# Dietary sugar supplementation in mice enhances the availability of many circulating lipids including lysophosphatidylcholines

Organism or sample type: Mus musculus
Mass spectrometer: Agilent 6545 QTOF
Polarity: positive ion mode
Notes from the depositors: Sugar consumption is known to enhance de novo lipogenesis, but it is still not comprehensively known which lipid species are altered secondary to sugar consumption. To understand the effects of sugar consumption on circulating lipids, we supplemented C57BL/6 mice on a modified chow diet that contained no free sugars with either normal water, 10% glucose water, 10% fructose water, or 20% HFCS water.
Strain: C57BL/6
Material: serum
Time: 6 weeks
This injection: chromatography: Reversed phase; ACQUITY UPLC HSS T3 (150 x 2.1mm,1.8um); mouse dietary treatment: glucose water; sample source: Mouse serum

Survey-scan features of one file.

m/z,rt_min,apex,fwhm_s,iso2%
1195.3,16.21,8.9e2,4,-
1586.6,16.21,3.7e2,2,-
903.5,16.22,3.9e2,5,-
484.4,16.23,3.2e2,14,-
862.5,16.24,1.0e3,6,-
981.5,16.24,8.1e2,7,-
829.6,16.24,7.9e2,9,-
940.5,16.24,4.8e2,6,-
1002.5,16.25,8.0e2,6,-
385.3,16.25,6.6e2,6,-
855.6,16.25,4.1e2,6,-
1208.8,16.25,3.3e2,5,-
890.5,16.25,9.9e2,7,-
660.5,16.25,3.6e2,16,-
863.5,16.26,5.5e2,5,-
1024.5,16.26,5.1e2,5,-
673.6,16.26,3.0e2,4,-
908.5,16.26,2.7e2,6,-
761.6,16.27,1.1e3,4,-
705.6,16.27,1.0e3,7,-
818.1,16.27,7.9e2,4,-
915.5,16.27,5.5e2,5,-
727.6,16.27,3.0e2,3,-
1612.1,16.27,3.0e2,4,-
828.6,16.28,1.3e3,9,-
700.5,16.28,1.0e3,2,-
846.5,16.28,1.0e3,6,-
880.6,16.28,9.2e2,5,-
817.6,16.28,8.8e2,5,-
863.6,16.28,8.3e2,5,-
898.6,16.28,7.8e2,7,-
885.5,16.28,7.5e2,5,-
1006.5,16.28,3.7e2,6,-
220.9,16.28,2.9e2,3,-
603.5,16.29,1.3e3,6,-
867.5,16.30,2.9e2,4,-
793.1,16.30,1.1e3,7,-
806.1,16.31,1.0e3,7,-
1562.1,16.33,6.0e2,7,-
738.5,16.33,4.0e2,5,-
1197.3,16.33,3.0e2,5,-
538.5,16.33,2.7e2,4,-
957.5,16.34,9.6e2,13,-
1171.8,16.34,7.7e2,6,-
760.5,16.34,5.6e2,68,-
1171.3,16.34,5.5e2,8,-
683.6,16.34,5.4e2,5,-
1551.1,16.34,3.6e2,4,-
1184.8,16.35,9.3e2,7,-
1184.3,16.35,7.0e2,9,-
520.5,16.35,5.2e2,6,-
522.6,16.35,3.2e2,5,-
1259.8,16.35,2.8e2,2,-
1480.1,16.35,1.2e3,6,-
1589.1,16.35,7.5e2,7,-
682.6,16.36,1.1e3,6,-
1148.8,16.36,5.5e2,6,-
1194.3,16.36,4.2e2,5,-
1247.8,16.36,3.6e2,4,-
1188.8,16.36,3.3e2,5,-
787.7,16.36,3.0e2,4,-
1482.1,16.37,5.8e2,6,-
1148.3,16.37,3.9e2,6,-
1581.6,16.37,3.3e2,4,-
791.6,16.38,5.3e2,2,-
1563.6,16.38,4.1e2,6,-
1202.3,16.38,3.6e2,8,-
1258.3,16.38,3.4e2,4,-
1606.1,16.38,2.6e2,3,-
184.1,16.39,1.4e3,8,-
802.6,16.39,7.3e2,13,-
1193.8,16.39,5.8e2,6,-
1258.8,16.39,4.7e2,5,-
1270.3,16.39,4.2e2,6,-
1201.8,16.39,3.0e2,6,-
1269.8,16.39,3.0e2,5,-
1248.3,16.39,2.6e2,4,-
1538.6,16.40,9.3e2,6,-
778.0,16.40,3.9e2,4,-
1193.3,16.41,4.0e2,4,-
978.5,16.42,8.7e2,14,-
842.5,16.42,3.8e2,7,-
1202.8,16.42,3.6e2,7,-
980.5,16.43,2.8e2,7,-
821.6,16.45,6.9e2,3,-
1450.8,16.45,5.7e2,6,-
879.5,16.45,5.5e2,12,-
916.5,16.45,6.9e2,20,-
891.0,16.45,3.9e2,9,-
838.5,16.47,1.2e3,14,-
1428.9,16.47,6.2e2,6,-
1451.8,16.47,5.1e2,5,-
979.5,16.47,4.9e2,15,-
704.5,16.47,3.3e2,19,-
1000.5,16.48,5.2e2,16,-
528.4,16.49,4.4e2,10,-
572.4,16.49,3.5e2,4,-
933.5,16.49,2.7e2,3,-
660.5,16.49,4.4e2,33,-
917.5,16.49,3.6e2,7,-
872.5,16.50,3.8e2,8,-
763.5,16.52,3.0e2,6,-
1543.2,16.53,5.1e2,10,-
332.3,16.53,4.6e2,5,-
942.5,16.53,3.2e2,4,-
876.6,16.53,2.7e2,6,-
764.6,16.54,3.9e2,5,-
842.6,16.54,6.3e2,5,-
983.5,16.54,4.1e2,4,-
1198.4,16.55,4.6e2,2,-
718.6,16.55,3.4e2,3,-
803.6,16.55,3.3e2,5,-
1568.2,16.55,3.0e2,2,-
716.5,16.55,2.8e2,3,-
889.6,16.56,1.7e3,2,-
788.6,16.56,8.7e2,3,-
1172.8,16.56,7.0e2,5,-
1185.3,16.56,6.7e2,3,-
1173.3,16.56,4.6e2,10,-
1184.8,16.56,2.6e2,2,-
842.6,16.57,1.1e3,5,-
864.5,16.57,9.1e2,21,-
1185.9,16.57,7.5e2,3,-
502.4,16.58,1.2e3,5,-
812.6,16.58,1.0e3,13,-
724.5,16.58,1.0e3,6,-
720.6,16.58,6.8e2,7,-
731.6,16.58,5.4e2,8,-
750.6,16.58,5.0e2,7,-
828.6,16.58,3.8e2,5,-
338.3,16.59,1.3e3,11,-
794.1,16.59,1.1e3,10,-
699.6,16.59,1.0e3,7,-
625.5,16.59,8.3e2,8,-
846.6,16.59,6.8e2,6,-
710.5,16.59,5.3e2,4,-
764.6,16.59,4.9e2,4,-
708.6,16.59,4.9e2,4,-
722.6,16.59,4.9e2,6,-
572.4,16.59,4.3e2,34,-
855.6,16.59,3.5e2,5,-
934.5,16.59,3.0e2,3,-
673.6,16.59,8.9e2,8,-
641.5,16.59,6.1e2,5,-
824.6,16.59,5.3e2,6,-
394.4,16.59,4.3e2,4,-
754.5,16.59,3.0e2,4,-
726.6,16.60,1.7e3,5,-
619.4,16.60,1.4e3,4,-
838.6,16.60,1.1e3,7,-
159.0,16.60,1.0e3,10,-
503.4,16.60,5.6e2,4,-
175.1,16.60,3.8e2,6,-
936.6,16.60,3.7e2,11,-
935.6,16.60,3.3e2,4,-
732.6,16.60,3.2e2,4,-
1087.5,16.60,2.7e2,3,-
762.6,16.61,8.6e2,8,-
716.5,16.61,8.0e2,4,-
933.5,16.61,7.9e2,4,-
686.6,16.61,5.4e2,7,-
703.6,16.61,5.2e2,6,-
202.9,16.61,3.1e2,5,-
756.6,16.61,3.1e2,7,-
774.5,16.61,2.8e2,3,-
409.3,16.62,1.6e3,5,-
836.6,16.62,9.6e2,8,-
161.1,16.62,7.7e2,8,-
679.6,16.62,6.2e2,7,-
383.3,16.62,5.8e2,7,-
582.5,16.62,5.2e2,5,-
733.6,16.62,5.0e2,8,-
909.6,16.62,3.5e2,8,-
479.4,16.62,3.4e2,5,-
1480.9,16.63,1.1e3,6,-
625.5,16.63,6.7e2,3,-
730.6,16.63,2.9e2,2,-
1502.9,16.64,1.0e3,6,-
798.6,16.64,4.9e2,6,-
199.0,16.64,1.2e3,8,-
773.5,16.64,3.4e2,5,-
775.5,16.64,3.4e2,6,-
666.6,16.64,3.1e2,4,-
716.5,16.65,1.6e3,2,-
256.3,16.65,1.4e3,12,-
818.6,16.65,1.1e3,7,-
856.6,16.65,8.3e2,8,-
386.4,16.65,5.3e2,9,-
839.6,16.65,4.6e2,2,-
788.5,16.66,1.1e3,6,-
280.3,16.66,1.1e3,11,-
220.9,16.66,9.3e2,13,-
558.5,16.66,4.8e2,5,-
915.5,16.66,4.3e2,6,-
1476.9,16.66,3.6e2,4,-
847.5,16.67,5.4e2,6,-
596.5,16.67,4.8e2,5,-
1454.9,16.67,4.6e2,6,-
569.5,16.67,2.8e2,3,-
339.3,16.68,3.6e2,5,-
